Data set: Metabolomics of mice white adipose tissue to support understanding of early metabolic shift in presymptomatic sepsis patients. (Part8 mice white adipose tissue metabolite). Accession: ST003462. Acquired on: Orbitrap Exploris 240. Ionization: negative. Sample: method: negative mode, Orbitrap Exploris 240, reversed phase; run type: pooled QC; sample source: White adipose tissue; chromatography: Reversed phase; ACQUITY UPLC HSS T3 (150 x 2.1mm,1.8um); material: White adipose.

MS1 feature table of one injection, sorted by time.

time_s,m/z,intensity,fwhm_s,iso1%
78,189.870,1.1e5,7,-
78,177.845,9.1e4,7,-
78,174.088,6.5e4,3,-
78,333.932,6.1e4,4,-
78,131.083,5.5e4,3,-
78,145.881,4.8e4,7,-
78,159.855,4.7e4,5,-
78,208.837,4.0e4,5,-
78,174.865,3.9e4,5,-
78,206.840,3.9e4,6,-
78,233.078,3.8e4,5,-
78,187.873,1.7e5,8,-
78,219.863,1.6e5,7,-
78,129.867,1.5e5,7,-
78,239.115,1.1e5,3,-
78,213.873,8.9e4,7,-
78,123.878,8.2e4,7,-
78,238.858,7.9e4,16,-
78,143.884,7.9e4,7,-
78,228.846,6.1e4,4,-
78,275.824,4.1e4,5,-
78,171.879,3.8e4,7,-
78,230.843,3.6e4,5,-
78,205.083,3.4e4,4,-
79,277.904,1.0e5,3,-
79,239.931,6.3e4,4,-
79,247.963,6.0e4,4,-
79,240.855,5.5e4,8,-
79,267.848,5.2e4,6,-
79,238.875,4.2e4,5,-
79,213.889,4.1e4,4,-
79,244.142,3.7e4,3,-
80,380.924,2.0e5,3,-
80,382.921,1.8e5,3,-
80,308.971,8.1e4,4,-
80,265.851,8.1e4,9,-
80,271.915,7.3e4,4,-
80,223.840,4.1e4,9,-
80,149.046,4.0e4,6,-
80,283.078,1.9e5,4,-
80,347.995,1.5e5,3,-
80,110.985,1.3e5,3,-
80,313.881,1.3e5,3,-
80,354.976,1.2e5,3,-
80,406.112,1.1e5,2,-
80,283.939,1.1e5,5,-
80,220.083,1.0e5,5,10
80,266.088,9.9e4,4,-
80,284.947,9.5e4,3,-
80,274.918,8.5e4,3,-
80,119.035,7.8e4,5,-
80,365.005,6.8e4,3,-
80,307.892,6.2e4,3,-
80,369.898,5.5e4,3,-
80,384.918,5.3e4,3,-
80,254.986,4.3e4,4,-
80,356.973,4.3e4,3,-
80,175.072,3.5e4,3,-
81,170.833,1.9e5,14,6
81,174.829,4.6e4,10,-
82,219.899,2.1e5,3,-
82,225.934,2.0e5,4,-
82,213.910,1.3e5,3,-
82,110.976,1.3e5,3,-
82,168.836,1.3e5,14,-
82,152.002,1.0e5,3,-
82,177.933,4.6e4,3,-
82,157.881,4.1e4,3,-
82,235.963,7.5e4,3,-
82,207.009,7.3e4,3,-
82,335.888,5.4e4,3,-
82,227.931,5.3e4,4,-
82,118.993,3.8e4,16,-
82,166.029,3.4e4,3,-
83,191.073,1.5e5,3,-
83,339.838,1.2e5,7,18
83,161.004,8.5e4,3,-
83,315.085,5.8e4,3,-
83,311.843,3.3e4,5,-
83,297.043,3.2e4,3,-
84,180.900,1.4e5,17,-
84,146.082,1.3e5,3,-
84,154.947,8.5e4,52,-
84,349.868,7.5e4,4,-
84,138.907,6.9e4,4,-
84,92.920,5.4e4,4,-
84,138.860,5.4e4,12,-
84,182.897,4.7e4,18,-
84,210.950,4.7e4,12,-
84,246.955,4.4e4,3,-
84,261.073,5.1e4,3,-
84,153.900,4.8e4,5,-
85,237.924,1.2e5,3,-
85,254.976,1.1e5,3,-
85,208.970,4.5e4,3,-
85,221.860,4.1e4,3,-
85,275.898,3.4e4,3,-
85,226.981,3.2e4,3,-
86,253.843,1.5e5,3,-
86,255.840,1.4e5,3,-
86,343.995,9.9e4,11,-
86,263.872,8.0e4,3,-
86,265.869,7.1e4,3,-
86,347.911,5.9e4,8,-
86,273.901,5.2e4,4,-
86,257.837,4.8e4,3,-
86,233.078,4.6e4,3,-
86,203.844,4.5e4,8,-
86,75.009,4.3e4,22,-
86,183.905,3.8e4,3,-
86,333.932,3.6e4,3,-
86,143.884,5.8e4,9,-
86,287.052,4.9e4,3,-
86,179.842,4.9e4,10,-
86,334.838,4.8e4,46,-
86,145.881,4.2e4,8,-
86,177.845,3.8e4,9,-
87,199.805,1.6e5,9,-
87,465.974,4.1e4,4,-
88,382.921,1.6e5,3,-
88,160.061,1.6e5,3,-
88,283.078,1.5e5,3,-
88,259.986,1.0e5,3,-
88,266.088,9.4e4,3,-
88,341.109,6.2e4,5,-
88,159.077,6.1e4,3,-
88,348.941,6.0e4,3,-
88,249.958,5.8e4,3,-
88,384.919,5.2e4,3,-
88,387.114,4.9e4,5,-
88,417.917,4.0e4,3,-
88,101.024,3.9e4,3,-
88,377.086,3.3e4,3,-
88,336.052,3.3e4,3,-
89,319.000,1.6e5,3,-
89,380.924,1.4e5,3,-
89,220.083,1.4e5,3,-
89,365.005,1.3e5,3,-
89,119.035,9.0e4,3,-
89,239.930,4.0e4,5,-
90,273.910,1.9e5,3,-
90,275.907,1.3e5,3,-
90,247.962,5.0e4,3,-
91,187.874,1.5e5,8,-
91,565.048,9.4e4,5,25
91,213.873,8.8e4,9,-
91,231.871,7.2e4,11,-
91,293.885,4.4e4,7,-
91,169.907,4.3e4,9,-
91,329.900,4.0e4,4,-
91,228.846,1.9e5,3,-
91,238.875,1.8e5,3,-
91,148.879,1.5e5,3,-
91,129.867,1.3e5,8,-
91,199.899,1.3e5,10,-
91,230.843,1.2e5,3,-
91,123.902,1.2e5,12,-
91,189.870,1.1e5,9,-
91,248.904,1.1e5,3,-
91,165.844,9.9e4,8,-
91,153.913,9.5e4,8,-
91,159.869,8.6e4,6,-
91,210.879,8.4e4,2,-
91,223.902,8.1e4,9,-
91,178.880,7.9e4,3,-
91,220.909,7.8e4,3,-
91,218.817,7.7e4,3,-
91,240.872,7.3e4,3,-
91,220.814,6.2e4,2,-
91,91.912,5.5e4,9,-
91,283.856,4.8e4,8,-
91,265.890,4.7e4,4,-
91,150.876,4.7e4,3,-
91,158.908,4.3e4,5,-
91,180.879,4.1e4,4,-
91,184.856,3.9e4,3,-
91,119.907,3.9e4,3,-
91,349.908,3.7e4,8,-
91,200.851,3.7e4,2,-
91,193.877,3.5e4,4,-
91,311.934,3.5e4,4,-
92,297.955,1.9e5,3,-
92,289.923,1.4e5,3,-
92,445.053,1.1e5,2,-
92,299.952,6.9e4,4,-
92,222.098,5.3e4,3,-
92,149.887,3.9e4,4,-
93,232.931,1.6e5,3,-
93,233.930,1.6e5,7,-
93,170.941,1.6e5,45,-
93,188.941,1.1e5,3,-
93,302.055,8.5e4,3,-
93,274.985,7.5e4,3,-
93,229.937,7.4e4,3,-
93,162.893,7.3e4,5,-
93,229.987,7.0e4,3,-
93,185.947,6.2e4,3,-
93,189.088,6.1e4,5,-
93,175.942,6.0e4,3,-
93,196.941,5.9e4,25,-
